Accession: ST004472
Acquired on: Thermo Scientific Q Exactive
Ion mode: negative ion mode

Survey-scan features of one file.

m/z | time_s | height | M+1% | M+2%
252.045 | 480 | 4.9e4 | - | -
204.046 | 480 | 4.9e4 | - | -
183.069 | 480 | 4.9e4 | - | -
107.036 | 480 | 4.3e4 | - | -
148.062 | 480 | 4.2e4 | - | -
252.978 | 482 | 1.6e5 | - | -
209.934 | 482 | 1.2e5 | 16 | 36
235.072 | 483 | 3.9e5 | 14 | -
96.009 | 484 | 1.1e5 | - | -
311.103 | 484 | 8.0e4 | - | -
245.060 | 486 | 1.6e5 | - | -
129.092 | 486 | 1.5e5 | - | -
114.897 | 486 | 6.0e4 | - | -
411.107 | 487 | 1.9e5 | 17 | 34
255.088 | 487 | 1.4e5 | - | -
435.151 | 487 | 1.3e5 | 21 | -
375.131 | 487 | 1.1e5 | - | -
193.013 | 487 | 1.1e5 | - | -
245.052 | 487 | 5.6e4 | - | -
135.045 | 489 | 1.2e5 | - | -
114.031 | 489 | 6.6e4 | - | -
101.061 | 490 | 3.9e5 | - | -
156.001 | 490 | 1.6e5 | - | -
219.175 | 490 | 1.0e5 | - | -
123.946 | 490 | 9.8e4 | - | -
125.944 | 490 | 7.5e4 | - | -
253.032 | 490 | 4.4e4 | - | -
359.151 | 490 | 4.2e4 | - | -
79.939 | 492 | 9.8e4 | - | -
288.909 | 492 | 6.8e4 | - | -
121.974 | 492 | 4.3e4 | - | -
232.924 | 493 | 8.2e4 | - | -
218.053 | 493 | 4.4e4 | - | -
123.858 | 495 | 8.5e4 | - | -
125.854 | 495 | 6.6e4 | - | -
156.998 | 496 | 1.1e5 | - | -
226.801 | 496 | 1.1e5 | - | -
281.107 | 496 | 8.0e4 | - | -
286.912 | 498 | 1.6e5 | - | -
136.991 | 498 | 9.1e4 | - | -
199.058 | 498 | 5.8e4 | - | -
235.953 | 499 | 3.9e5 | - | -
244.109 | 499 | 1.7e5 | - | -
163.082 | 499 | 1.4e5 | - | -
278.000 | 499 | 1.4e5 | - | -
200.023 | 499 | 4.2e4 | - | -
183.092 | 500 | 6.4e4 | - | -
168.914 | 500 | 5.0e4 | - | -
224.803 | 502 | 2.3e5 | - | -
128.900 | 502 | 9.4e4 | - | -
313.931 | 502 | 7.1e4 | - | -
174.036 | 508 | 1.9e5 | - | -
157.872 | 508 | 4.5e4 | - | -
201.055 | 508 | 4.1e4 | - | -
176.033 | 509 | 6.0e4 | - | -
176.983 | 509 | 5.2e4 | - | -
172.088 | 511 | 5.3e4 | - | -
196.994 | 515 | 1.9e5 | - | -
235.068 | 515 | 5.7e4 | - | -
153.922 | 515 | 5.4e4 | - | -
127.001 | 515 | 5.4e4 | - | -
259.113 | 517 | 1.6e5 | - | -
148.906 | 518 | 1.7e5 | - | -
153.103 | 521 | 2.3e5 | - | -
313.097 | 521 | 1.1e5 | - | -
176.002 | 522 | 2.3e5 | - | -
103.006 | 522 | 1.9e5 | - | -
336.135 | 522 | 1.7e5 | 18 | -
140.963 | 522 | 5.9e4 | - | -
161.035 | 524 | 7.7e4 | - | -
99.006 | 525 | 1.2e5 | - | -
185.043 | 525 | 9.6e4 | - | -
119.947 | 527 | 4.4e5 | - | -
121.944 | 528 | 1.4e5 | - | -
108.937 | 528 | 6.3e4 | - | -
206.045 | 530 | 7.4e4 | - | -
123.988 | 530 | 6.7e4 | - | -
249.051 | 531 | 1.3e5 | - | -
150.948 | 533 | 7.3e4 | - | -
181.009 | 533 | 4.2e4 | - | -
132.982 | 534 | 1.1e5 | - | -
90.971 | 534 | 9.8e4 | - | -
125.945 | 534 | 5.3e4 | - | -
128.035 | 535 | 2.5e5 | - | -
84.045 | 535 | 4.6e4 | - | -
236.952 | 537 | 1.2e5 | - | -
203.174 | 538 | 2.0e5 | 19 | -
277.006 | 538 | 6.0e4 | - | -
141.071 | 538 | 5.2e4 | - | -
202.987 | 538 | 4.3e4 | - | -
109.040 | 540 | 3.3e5 | - | -
285.085 | 540 | 2.6e5 | 16 | -
225.064 | 540 | 1.7e5 | - | -
72.009 | 540 | 9.9e4 | - | -
361.071 | 540 | 6.0e4 | - | -
168.041 | 540 | 5.8e4 | - | -
194.905 | 541 | 3.9e5 | - | -
105.989 | 541 | 3.5e5 | - | -
235.072 | 541 | 2.5e5 | - | -
407.172 | 541 | 2.5e5 | 23 | -
299.070 | 541 | 2.4e5 | - | -
142.066 | 541 | 2.4e5 | - | -
429.153 | 541 | 2.2e5 | - | -
239.059 | 541 | 2.2e5 | - | -
204.079 | 541 | 1.8e5 | - | -
288.060 | 541 | 1.1e5 | - | -
318.999 | 541 | 9.4e4 | - | -
487.112 | 541 | 8.9e4 | - | -
88.998 | 541 | 8.9e4 | - | -
159.092 | 541 | 8.1e4 | - | -
122.024 | 541 | 7.9e4 | - | -
241.056 | 541 | 6.5e4 | - | -
134.061 | 541 | 6.2e4 | - | -
406.108 | 541 | 6.0e4 | - | -
137.024 | 541 | 5.7e4 | - | -
247.989 | 541 | 4.8e4 | - | -
151.026 | 541 | 4.8e4 | - | -
129.019 | 541 | 4.4e4 | - | -
186.055 | 541 | 4.1e4 | - | -
320.996 | 541 | 4.1e4 | - | -
164.047 | 543 | 1.5e5 | - | -
312.908 | 543 | 1.2e5 | - | -
164.040 | 543 | 1.0e5 | - | -
398.123 | 543 | 9.1e4 | - | -
164.049 | 543 | 8.7e4 | - | -
158.061 | 543 | 7.9e4 | - | -
164.101 | 543 | 7.2e4 | - | -
452.083 | 543 | 6.2e4 | - | -
481.095 | 543 | 5.2e4 | - | -
314.979 | 543 | 4.9e4 | - | -
130.066 | 543 | 4.8e4 | - | -
345.027 | 543 | 4.8e4 | - | -
178.051 | 543 | 4.4e4 | - | -
466.128 | 543 | 4.3e4 | - | -
368.161 | 544 | 5.0e5 | 21 | -
72.009 | 544 | 2.0e5 | - | -
330.918 | 544 | 1.4e5 | - | -
117.928 | 544 | 1.2e5 | - | -
89.051 | 544 | 1.2e5 | - | -
448.101 | 544 | 7.7e4 | - | -
156.005 | 544 | 7.7e4 | - | -
425.122 | 544 | 7.5e4 | - | -
99.008 | 544 | 6.7e4 | - | -
136.892 | 544 | 6.0e4 | - | -
327.086 | 544 | 5.4e4 | - | -
162.019 | 544 | 4.7e4 | - | -
371.104 | 544 | 4.4e4 | - | -
159.066 | 544 | 4.3e4 | - | -
390.143 | 545 | 3.8e5 | 19 | -
200.048 | 545 | 3.6e5 | - | -
302.106 | 545 | 3.0e5 | 13 | -
118.066 | 545 | 3.0e5 | - | -
205.867 | 545 | 2.2e5 | - | -
427.118 | 545 | 1.6e5 | - | -
115.920 | 545 | 1.5e5 | - | -
123.945 | 545 | 1.4e5 | - | -
340.033 | 545 | 1.3e5 | - | -
450.085 | 545 | 1.2e5 | - | -
171.102 | 545 | 1.2e5 | - | -
136.040 | 545 | 1.0e5 | - | -
442.084 | 545 | 9.3e4 | - | -
284.095 | 545 | 8.6e4 | - | -
166.014 | 545 | 8.0e4 | - | -
93.034 | 545 | 8.0e4 | - | -
262.048 | 545 | 8.0e4 | - | -
571.186 | 545 | 7.7e4 | - | -
169.087 | 545 | 7.0e4 | - | -
312.982 | 545 | 6.4e4 | - | -
332.915 | 545 | 6.2e4 | - | -
100.933 | 545 | 6.1e4 | - | -
227.793 | 545 | 5.9e4 | - | -
163.063 | 545 | 5.8e4 | - | -
261.059 | 545 | 5.4e4 | - | -
238.877 | 545 | 5.2e4 | - | -
188.905 | 545 | 5.1e4 | - | -
277.015 | 545 | 5.0e4 | - | -
124.899 | 545 | 4.7e4 | - | -
157.077 | 545 | 4.2e4 | - | -
119.050 | 547 | 4.5e5 | 10 | -
221.800 | 547 | 3.5e5 | - | -
165.006 | 547 | 3.0e5 | - | -
204.064 | 547 | 2.5e5 | - | -
202.989 | 547 | 1.9e5 | - | -
334.152 | 547 | 1.2e5 | - | -
227.201 | 547 | 1.1e5 | - | -
338.037 | 547 | 9.9e4 | - | -
202.045 | 547 | 9.5e4 | - | -
445.091 | 547 | 9.2e4 | - | -
411.140 | 547 | 7.6e4 | - | -
218.828 | 547 | 7.3e4 | - | -
99.020 | 547 | 6.0e4 | - | -
213.186 | 547 | 5.6e4 | - | -
258.920 | 547 | 5.5e4 | - | -
74.024 | 547 | 5.5e4 | - | -
145.050 | 547 | 5.3e4 | - | -
126.056 | 547 | 5.3e4 | - | -
153.868 | 547 | 5.2e4 | - | -
195.905 | 547 | 4.9e4 | - | -
238.004 | 547 | 4.6e4 | - | -
252.941 | 547 | 4.6e4 | - | -
